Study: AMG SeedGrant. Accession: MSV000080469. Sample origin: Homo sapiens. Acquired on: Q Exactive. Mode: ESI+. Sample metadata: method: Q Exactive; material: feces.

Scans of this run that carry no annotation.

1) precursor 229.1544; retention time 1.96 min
(116.0708,100);
(86.0969,43);
(229.1545,27)

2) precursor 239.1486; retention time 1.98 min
(89.0602,100);
(133.0859,65);
(239.1486,21);
(177.1120,8);
(151.0966,6);
(195.1228,6)

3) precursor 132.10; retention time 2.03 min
(86.0969,100);
(113.9639,39);
(90.9481,25);
(132.1019,18);
(122.0195,6);
(108.9585,6);
(90.9035,5);
(99.0036,4)

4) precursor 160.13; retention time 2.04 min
(113.9639,100);
(160.1331,70);
(131.9742,44);
(101.0601,15);
(141.9585,11);
(90.9482,10);
(147.9631,3);
(129.9524,3)

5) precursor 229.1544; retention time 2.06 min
(116.0708,100);
(86.0969,42);
(229.1546,25)

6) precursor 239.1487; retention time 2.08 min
(89.0602,100);
(133.0859,59);
(239.1489,17);
(177.1122,8);
(151.0967,5);
(203.0819,4);
(195.1224,3)

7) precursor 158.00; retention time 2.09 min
(125.0025,100);
(106.9922,42);
(97.0079,29);
(111.9687,20);
(129.9792,6);
(140.1068,6);
(78.9975,5)

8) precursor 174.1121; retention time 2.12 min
(156.1018,100);
(130.0651,23);
(174.1127,20);
(114.0920,12);
(111.0810,10);
(115.0871,5);
(100.0760,4);
(97.0654,4);
(86.0608,4);
(129.1026,4);
(157.0854,3);
(114.0556,3);
(128.0709,3);
(146.0605,3);
(95.0862,3)

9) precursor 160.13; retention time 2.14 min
(113.9639,100);
(160.1330,74);
(131.9742,45);
(101.0600,18);
(90.9481,10);
(141.9585,9);
(129.9525,3)

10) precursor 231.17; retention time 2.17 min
(231.1701,100);
(86.0970,65);
(132.1019,59);
(185.1647,24);
(129.1022,21);
(84.0812,11);
(208.0287,5);
(213.1210,4);
(116.0711,4);
(87.1005,4);
(118.0754,4);
(84.0450,3);
(156.0118,2);
(195.1377,2);
(156.8945,2);
(217.1213,2);
(81.0348,2)

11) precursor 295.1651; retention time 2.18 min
(86.0969,100);
(295.1641,39);
(182.0811,13);
(277.1181,13);
(166.0865,11);
(231.1124,8);
(120.0811,8)

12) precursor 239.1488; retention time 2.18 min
(89.0602,100);
(133.0859,64);
(239.1493,16);
(177.1121,8);
(151.0965,5);
(195.1224,5);
(221.0286,3);
(107.0706,3)

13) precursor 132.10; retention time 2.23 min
(86.0969,100);
(113.9638,39);
(90.9481,28);
(132.1020,16);
(122.0192,9);
(90.9041,4);
(99.0040,4);
(108.9590,4)

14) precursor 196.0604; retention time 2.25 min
(152.0705,100);
(124.0394,84);
(136.0393,83);
(196.0601,75);
(166.0500,68);
(154.0495,65);
(150.0549,30);
(178.0500,26);
(172.9770,22);
(84.0812,10);
(110.0601,9);
(149.9616,8);
(113.9636,6);
(168.0655,6);
(190.9868,6);
(172.9910,5);
(131.9509,4);
(125.0958,4);
(75.0308,4);
(90.0631,4);
(77.9133,3)

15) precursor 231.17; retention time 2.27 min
(231.1696,100);
(86.0969,84);
(132.1017,55);
(129.1022,28);
(185.1646,20);
(84.0811,9);
(84.0447,8);
(88.0758,5);
(139.1113,5);
(101.0603,5);
(223.1430,4);
(120.0665,4)

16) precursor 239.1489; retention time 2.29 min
(89.0602,100);
(133.0859,64);
(239.1492,23);
(177.1120,8);
(151.0964,5);
(195.1230,5)

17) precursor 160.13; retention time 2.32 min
(160.1331,100);
(113.9639,91);
(131.9742,52);
(101.0601,23);
(90.9481,11);
(141.9586,9);
(129.9534,5);
(128.9509,3)

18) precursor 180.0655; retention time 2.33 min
(152.0705,100);
(108.0446,40);
(134.0600,27);
(122.0602,23);
(180.0654,17);
(150.0548,13);
(80.0501,7);
(106.0656,5);
(110.0604,5)

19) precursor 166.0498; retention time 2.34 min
(138.0549,100);
(120.0809,12);
(95.0495,10);
(166.0498,8);
(142.9667,4)

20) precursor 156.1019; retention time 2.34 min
(156.1019,100);
(138.0913,62);
(110.0966,24);
(128.1070,22);
(110.0716,7);
(112.0760,4);
(94.0656,4);
(113.9639,3);
(95.0858,3);
(97.0652,3);
(138.0552,3)

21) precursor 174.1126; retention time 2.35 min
(156.1018,100);
(130.0652,30);
(146.0600,14);
(174.1122,8);
(138.0911,5);
(90.0552,4);
(95.0863,4);
(132.0444,3);
(126.0916,3);
(139.0751,3)

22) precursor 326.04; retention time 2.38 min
(326.0371,100);
(308.0265,39);
(261.0309,11);
(233.0363,8);
(260.0233,5);
(295.0187,3);
(246.0435,3);
(110.0715,3);
(232.0286,3);
(280.0318,2);
(279.0219,2);
(195.0885,2);
(220.1187,1)

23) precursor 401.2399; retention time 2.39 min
(187.1075,100);
(217.1181,29);
(187.1435,12);
(86.0970,3)

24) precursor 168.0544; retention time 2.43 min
(168.0539,100);
(139.0514,93);
(116.9663,50);
(139.9820,43);
(126.0438,42);
(148.0568,21);
(146.0415,16);
(144.9606,16);
(140.0422,9);
(105.9632,8);
(155.0462,8);
(117.0386,7);
(126.9723,7);
(113.0362,3);
(104.0312,3)

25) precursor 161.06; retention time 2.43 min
(139.0515,100);
(137.9868,68);
(126.0438,34);
(148.0568,21);
(114.9714,17);
(113.0361,7);
(78.9503,5);
(117.0385,5);
(104.0310,4)

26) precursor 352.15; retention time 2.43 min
(166.0861,100);
(120.0809,64);
(187.0713,53);
(159.0762,47);
(141.0656,21);
(352.1472,18);
(136.0757,17);
(207.1129,16);
(223.1082,11);
(235.1073,10);
(288.1339,9);
(129.1025,9);
(334.1376,9);
(86.0969,9);
(169.0610,5);
(281.1138,4);
(84.0813,4);
(87.0561,4);
(237.1240,3)

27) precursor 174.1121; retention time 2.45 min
(156.1019,100);
(146.0599,16);
(174.1121,7);
(90.0554,6);
(132.0445,5);
(138.0916,4);
(95.0859,3)

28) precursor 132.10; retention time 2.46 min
(86.0969,100);
(113.9639,37);
(90.9482,20);
(122.0195,9);
(132.1017,7);
(108.9585,5);
(99.0037,4)

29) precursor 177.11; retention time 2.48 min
(89.0601,100);
(128.9509,76);
(146.9610,54);
(153.9554,34);
(135.9454,34);
(177.1115,33);
(114.9717,32);
(158.9617,17);
(149.0230,7);
(125.9610,6);
(88.9687,5);
(107.9509,5);
(133.0852,4);
(105.0701,4)

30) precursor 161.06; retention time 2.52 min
(139.0515,100);
(126.0438,41);
(137.9868,28);
(148.0567,18);
(114.9714,8);
(113.0361,7);
(117.0386,4);
(104.0312,3)

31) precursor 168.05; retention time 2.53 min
(139.0515,100);
(126.0439,33);
(148.0567,22);
(116.9664,21);
(146.0412,19);
(139.9820,17);
(144.9610,7);
(126.9722,5);
(113.0361,5);
(155.0462,4);
(105.9632,4);
(117.0384,4);
(135.0493,3);
(163.0272,3)

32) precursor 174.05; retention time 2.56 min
(156.1018,100);
(146.0599,86);
(132.0446,9);
(95.0862,4);
(138.0911,4);
(118.0658,3);
(128.0494,3)

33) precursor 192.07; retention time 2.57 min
(146.0600,100);
(174.0549,51);
(132.0444,16)

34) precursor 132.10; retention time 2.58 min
(86.0970,100);
(113.9640,17);
(90.9482,12);
(132.1017,7);
(122.0194,5)

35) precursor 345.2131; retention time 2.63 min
(186.1236,100);
(214.1184,68);
(200.1391,56);
(228.1343,34);
(86.0970,29);
(169.0970,9);
(311.1591,8);
(345.2155,8);
(141.1019,8);
(132.1023,7);
(129.1025,7);
(183.1125,6);
(127.0866,6);
(231.1704,6);
(155.1177,5);
(189.1233,5);
(88.0399,4);
(84.0814,4);
(118.0863,4)

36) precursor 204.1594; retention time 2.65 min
(204.1593,100);
(158.1538,44);
(88.0761,12);
(120.0810,8);
(186.1487,5);
(120.0659,4);
(147.1128,3);
(126.0914,2);
(102.0553,2);
(158.0599,2);
(139.9821,2);
(84.0814,2);
(129.1023,2);
(130.0865,2);
(186.1123,2);
(86.0969,1)

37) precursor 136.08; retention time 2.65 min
(91.0547,100);
(119.0494,10);
(108.0812,3)

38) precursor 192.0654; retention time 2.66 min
(146.0600,100);
(174.0548,58);
(132.0444,14);
(192.0651,9)

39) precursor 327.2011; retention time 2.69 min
(89.0602,100);
(133.0860,91);
(327.2009,50);
(177.1121,26);
(239.1487,5);
(283.1746,5);
(221.1382,4)

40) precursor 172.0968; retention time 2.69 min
(126.0914,100);
(172.0966,43);
(83.0860,11);
(148.9769,7);
(130.9664,4)

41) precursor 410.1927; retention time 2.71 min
(201.1233,100);
(229.1181,52);
(182.0811,27);
(86.0969,23);
(410.1952,20);
(136.0757,12)

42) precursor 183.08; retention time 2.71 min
(183.0777,100);
(161.0645,32);
(113.9639,27);
(131.9742,12);
(159.9690,10);
(141.9585,8);
(139.0515,8);
(165.0745,3);
(126.0437,2);
(137.0792,2);
(155.9748,1);
(163.0277,1);
(90.9484,1)

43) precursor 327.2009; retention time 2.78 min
(133.0860,100);
(89.0602,99);
(327.2007,56);
(177.1120,29);
(283.1743,6);
(221.1384,6);
(239.1488,5)

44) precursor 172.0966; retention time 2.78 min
(126.0914,100);
(172.0967,42);
(83.0860,11);
(148.9771,5);
(130.9664,3)

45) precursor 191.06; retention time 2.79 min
(167.9769,100);
(139.9821,37);
(116.9664,17);
(103.0395,16);
(138.0322,13);
(105.9631,11);
(149.9530,8);
(147.0376,7);
(169.0508,6)

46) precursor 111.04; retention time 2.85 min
(88.0046,100);
(97.0099,89);
(79.0186,16);
(87.0050,14);
(93.0708,5);
(83.0499,4);
(106.0153,4);
(91.0551,3)

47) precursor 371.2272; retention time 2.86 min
(89.0602,100);
(133.0859,90);
(371.2272,38);
(177.1120,31);
(283.1749,5);
(327.2009,4);
(221.1384,4);
(87.0445,3)

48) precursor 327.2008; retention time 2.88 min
(89.0602,100);
(133.0859,99);
(327.2010,53);
(177.1120,30);
(283.1749,6);
(239.1483,5);
(208.0287,5);
(221.1380,4)

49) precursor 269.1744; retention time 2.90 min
(269.1743,100);
(233.1532,35);
(251.1638,27);
(191.1428,13);
(193.1223,11);
(215.1427,11);
(179.1064,9);
(151.1116,9);
(135.0803,8);
(205.1586,8);
(187.1480,7);
(173.1324,7);
(175.1113,6);
(133.1010,5);
(95.0859,4);
(107.0857,4);
(81.0703,4);
(147.1168,4);
(221.1535,4);
(93.0702,3);
(203.1427,3);
(163.1481,3)

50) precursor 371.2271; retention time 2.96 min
(89.0601,100);
(133.0859,94);
(371.2270,41);
(177.1120,36);
(221.1382,5);
(283.1743,5);
(327.2011,4);
(87.0445,4)

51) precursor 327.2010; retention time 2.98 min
(89.0602,100);
(133.0859,97);
(327.2010,54);
(177.1120,27);
(283.1745,6);
(239.1486,6);
(208.0287,5);
(221.1376,4)

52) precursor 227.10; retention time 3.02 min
(227.1032,100);
(205.0907,16);
(199.0864,7);
(183.0778,4);
(161.0645,3);
(207.0533,1);
(154.0269,1);
(89.0602,1);
(209.1168,1);
(139.0514,1)

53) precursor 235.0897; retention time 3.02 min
(235.0898,100);
(160.0454,86);
(138.0324,63);
(182.0586,62);
(204.0715,43);
(147.0376,34);
(213.0768,32);
(89.0602,14);
(205.0157,9);
(191.0647,7);
(178.9997,5);
(86.0969,4)

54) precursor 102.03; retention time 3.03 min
(79.0184,100);
(88.0236,62);
(97.0081,20);
(91.0016,10);
(78.9976,4);
(97.0289,4)

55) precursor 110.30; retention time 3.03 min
(87.0045,100);
(96.0097,13);
(77.9992,5);
(90.9480,4)

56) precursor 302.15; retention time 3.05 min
(143.1178,100);
(285.1228,97);
(159.0915,54);
(86.0969,46);
(171.1126,45);
(132.1019,28);
(302.1498,27);
(116.0707,15);
(170.0600,14);
(132.0807,12);
(114.0550,9);
(144.0808,9);
(257.1288,6);
(130.0651,6);
(171.0765,6);
(75.0559,4);
(129.1023,3);
(172.0755,3)

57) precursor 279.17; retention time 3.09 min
(86.0969,100);
(120.0809,28);
(279.1699,20);
(166.0861,11);
(149.0233,7);
(233.1644,3)

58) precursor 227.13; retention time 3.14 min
(121.1013,100);
(191.1065,34);
(227.1276,28);
(181.1221,27);
(163.1115,23);
(209.1170,17);
(149.0961,5);
(119.0857,4);
(167.1062,3)

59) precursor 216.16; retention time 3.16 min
(216.1592,100);
(180.1381,38);
(126.0914,16);
(198.1487,6);
(152.1433,4);
(83.0860,4);
(137.1325,3);
(95.0859,2);
(82.0656,2);
(81.0704,1);
(86.0971,1)

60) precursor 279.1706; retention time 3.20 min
(120.0809,100);
(86.0969,22);
(279.1698,21);
(149.0232,7);
(166.0862,5);
(132.1019,4);
(233.1644,4)
